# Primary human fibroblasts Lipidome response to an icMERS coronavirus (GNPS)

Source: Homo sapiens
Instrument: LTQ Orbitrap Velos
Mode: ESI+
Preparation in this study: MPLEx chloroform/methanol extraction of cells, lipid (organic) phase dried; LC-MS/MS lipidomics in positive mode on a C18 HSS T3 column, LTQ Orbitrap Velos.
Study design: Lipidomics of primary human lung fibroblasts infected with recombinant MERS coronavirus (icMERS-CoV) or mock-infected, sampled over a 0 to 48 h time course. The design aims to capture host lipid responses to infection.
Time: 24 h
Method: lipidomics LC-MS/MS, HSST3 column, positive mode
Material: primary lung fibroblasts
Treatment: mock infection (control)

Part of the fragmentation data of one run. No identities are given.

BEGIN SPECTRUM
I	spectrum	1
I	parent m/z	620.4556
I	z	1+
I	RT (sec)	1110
ProductMz Rel. Int.
565.318   100
602.531   6
603.503   12
END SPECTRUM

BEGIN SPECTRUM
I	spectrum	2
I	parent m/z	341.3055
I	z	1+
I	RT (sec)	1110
ProductMz Rel. Int.
135.080   43
138.128   10
149.059   33
151.075   27
155.068   8
163.111   8
197.114   7
219.137   100
257.153   7
341.303   27
END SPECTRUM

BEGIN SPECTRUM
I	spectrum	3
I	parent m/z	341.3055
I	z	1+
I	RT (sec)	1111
ProductMz Rel. Int.
135.159   8
151.092   9
219.146   100
257.217   8
281.187   15
285.191   11
309.278   6
313.140   8
323.261   50
324.310   9
END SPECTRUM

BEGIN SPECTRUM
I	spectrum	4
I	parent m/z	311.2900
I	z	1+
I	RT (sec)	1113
ProductMz Rel. Int.
109.099   44
123.090   30
137.097   24
151.128   100
165.127   47
179.159   26
191.153   30
233.216   27
275.275   99
293.246   59
END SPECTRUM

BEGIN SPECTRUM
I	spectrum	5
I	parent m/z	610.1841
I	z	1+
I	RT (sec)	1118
ProductMz Rel. Int.
149.045   16
221.084   25
239.094   16
281.051   12
285.009   27
299.061   23
355.069   100
400.984   11
415.036   10
418.995   8
END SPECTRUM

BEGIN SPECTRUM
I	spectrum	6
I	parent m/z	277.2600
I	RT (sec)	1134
ProductMz Rel. Int.
109.147   19
146.165   36
149.079   14
151.199   18
161.198   20
165.179   16
203.173   15
221.206   22
231.284   11
259.271   100
END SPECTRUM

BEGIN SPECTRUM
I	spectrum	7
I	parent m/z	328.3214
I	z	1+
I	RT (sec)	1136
ProductMz Rel. Int.
282.283   7
300.359   8
310.350   100
311.362   24
END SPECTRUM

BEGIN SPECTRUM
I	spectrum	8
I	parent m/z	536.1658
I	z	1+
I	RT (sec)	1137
ProductMz Rel. Int.
149.045   47
167.055   15
221.084   10
223.063   9
281.051   53
299.061   100
341.017   8
344.976   20
359.028   15
415.036   44
END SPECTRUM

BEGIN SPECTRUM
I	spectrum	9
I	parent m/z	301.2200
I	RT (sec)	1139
ProductMz Rel. Int.
140.143   4
188.083   6
189.091   20
217.122   87
301.216   100
END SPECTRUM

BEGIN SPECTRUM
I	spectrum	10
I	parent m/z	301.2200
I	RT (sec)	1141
ProductMz Rel. Int.
140.180   5
189.105   10
217.121   100
245.200   4
283.259   11
END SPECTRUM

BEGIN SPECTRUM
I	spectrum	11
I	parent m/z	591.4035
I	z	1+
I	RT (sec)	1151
ProductMz Rel. Int.
478.487   10
479.382   8
531.549   9
533.359   100
535.245   5
559.311   7
573.504   32
574.422   41
579.943   5
582.618   5
END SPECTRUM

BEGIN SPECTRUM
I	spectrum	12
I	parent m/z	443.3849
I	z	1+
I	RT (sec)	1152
ProductMz Rel. Int.
265.241   12
281.286   11
300.167   22
383.210   18
385.370   11
387.221   21
397.403   13
407.238   13
425.384   100
426.464   30
END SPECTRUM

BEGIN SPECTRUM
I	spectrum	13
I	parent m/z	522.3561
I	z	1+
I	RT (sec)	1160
ProductMz Rel. Int.
184.056   86
504.433   100
505.389   5
END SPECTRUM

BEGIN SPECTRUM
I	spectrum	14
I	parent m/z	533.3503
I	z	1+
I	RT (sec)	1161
ProductMz Rel. Int.
391.383   10
392.455   50
473.445   19
475.500   14
477.435   14
501.609   10
514.534   15
515.488   100
516.547   38
524.934   32
END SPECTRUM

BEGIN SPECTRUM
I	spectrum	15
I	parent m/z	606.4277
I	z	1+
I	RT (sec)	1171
ProductMz Rel. Int.
265.245   34
475.429   13
492.554   16
493.581   51
494.563   62
548.416   19
551.355   23
588.467   100
589.451   52
594.806   21
END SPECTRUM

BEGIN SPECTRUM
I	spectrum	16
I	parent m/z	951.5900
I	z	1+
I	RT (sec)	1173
ProductMz Rel. Int.
307.109   22
308.112   15
363.171   100
364.175   96
365.177   34
419.234   25
420.236   35
421.240   16
END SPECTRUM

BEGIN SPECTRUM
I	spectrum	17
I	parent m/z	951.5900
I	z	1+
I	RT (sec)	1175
ProductMz Rel. Int.
307.136   11
363.215   41
364.220   47
365.203   19
419.290   35
420.300   40
421.274   24
475.404   52
476.394   100
477.369   52
END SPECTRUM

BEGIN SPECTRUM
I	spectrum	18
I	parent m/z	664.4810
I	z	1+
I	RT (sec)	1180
ProductMz Rel. Int.
309.328   24
552.528   19
604.782   10
605.802   23
606.482   100
607.439   13
608.483   68
646.513   40
647.419   82
653.304   31
END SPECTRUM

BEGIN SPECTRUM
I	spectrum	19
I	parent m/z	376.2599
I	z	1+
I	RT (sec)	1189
ProductMz Rel. Int.
293.253   31
302.258   16
316.303   7
320.316   9
335.006   7
341.297   13
344.245   7
357.379   11
358.345   100
359.243   39
END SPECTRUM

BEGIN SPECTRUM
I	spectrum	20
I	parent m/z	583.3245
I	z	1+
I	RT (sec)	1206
ProductMz Rel. Int.
341.345   26
442.443   7
523.484   6
525.426   6
527.229   9
564.442   7
565.432   100
566.450   9
END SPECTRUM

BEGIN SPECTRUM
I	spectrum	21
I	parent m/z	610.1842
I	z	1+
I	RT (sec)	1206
ProductMz Rel. Int.
149.045   16
221.084   24
239.094   17
281.051   11
285.009   27
299.061   22
355.069   100
400.984   11
415.036   10
418.995   7
END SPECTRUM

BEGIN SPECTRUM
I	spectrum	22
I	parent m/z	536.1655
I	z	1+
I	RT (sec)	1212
ProductMz Rel. Int.
149.045   50
167.055   15
221.084   10
223.063   9
281.051   57
299.062   100
341.018   8
344.976   21
359.028   16
415.036   43
END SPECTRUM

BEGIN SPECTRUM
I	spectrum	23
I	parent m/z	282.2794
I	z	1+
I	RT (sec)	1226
ProductMz Rel. Int.
151.147   8
198.174   7
212.199   11
222.181   6
226.269   11
240.203   14
247.301   19
252.285   68
264.251   100
265.223   52
END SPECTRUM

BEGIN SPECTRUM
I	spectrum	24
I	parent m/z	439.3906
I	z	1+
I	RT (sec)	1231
ProductMz Rel. Int.
317.230   6
351.352   11
365.298   9
379.240   20
381.279   12
383.322   15
403.471   14
407.168   9
421.331   100
422.352   22
END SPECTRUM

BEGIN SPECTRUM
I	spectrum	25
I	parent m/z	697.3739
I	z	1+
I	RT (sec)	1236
ProductMz Rel. Int.
103.039   15
255.232   37
256.235   26
269.247   10
369.182   34
433.154   10
583.255   15
611.325   59
639.320   100
697.365   28
END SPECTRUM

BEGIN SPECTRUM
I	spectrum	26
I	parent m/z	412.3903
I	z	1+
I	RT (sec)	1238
ProductMz Rel. Int.
269.215   14
348.400   38
349.402   23
352.332   12
364.431   47
365.435   48
366.425   15
377.371   11
394.433   65
395.392   100
END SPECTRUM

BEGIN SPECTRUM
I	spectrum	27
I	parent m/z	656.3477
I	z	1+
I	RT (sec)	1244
ProductMz Rel. Int.
199.201   13
463.388   13
544.455   13
581.485   23
596.321   13
598.578   13
600.418   31
621.535   11
638.578   61
639.481   100
END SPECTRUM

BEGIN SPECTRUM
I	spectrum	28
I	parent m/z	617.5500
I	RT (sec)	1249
ProductMz Rel. Int.
462.478   7
476.544   5
477.481   25
478.454   30
503.520   16
504.518   76
505.482   100
END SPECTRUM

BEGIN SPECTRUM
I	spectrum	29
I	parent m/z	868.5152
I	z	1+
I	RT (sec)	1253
ProductMz Rel. Int.
216.133   24
298.217   37
371.265   68
453.375   100
499.471   67
571.529   18
581.452   30
654.528   91
736.620   15
821.682   32
END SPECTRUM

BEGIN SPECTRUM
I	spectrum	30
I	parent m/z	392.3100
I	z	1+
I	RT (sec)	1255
ProductMz Rel. Int.
192.171   5
220.190   7
221.181   12
250.209   33
261.187   7
262.205   74
276.228   7
347.337   7
374.330   100
375.304   12
END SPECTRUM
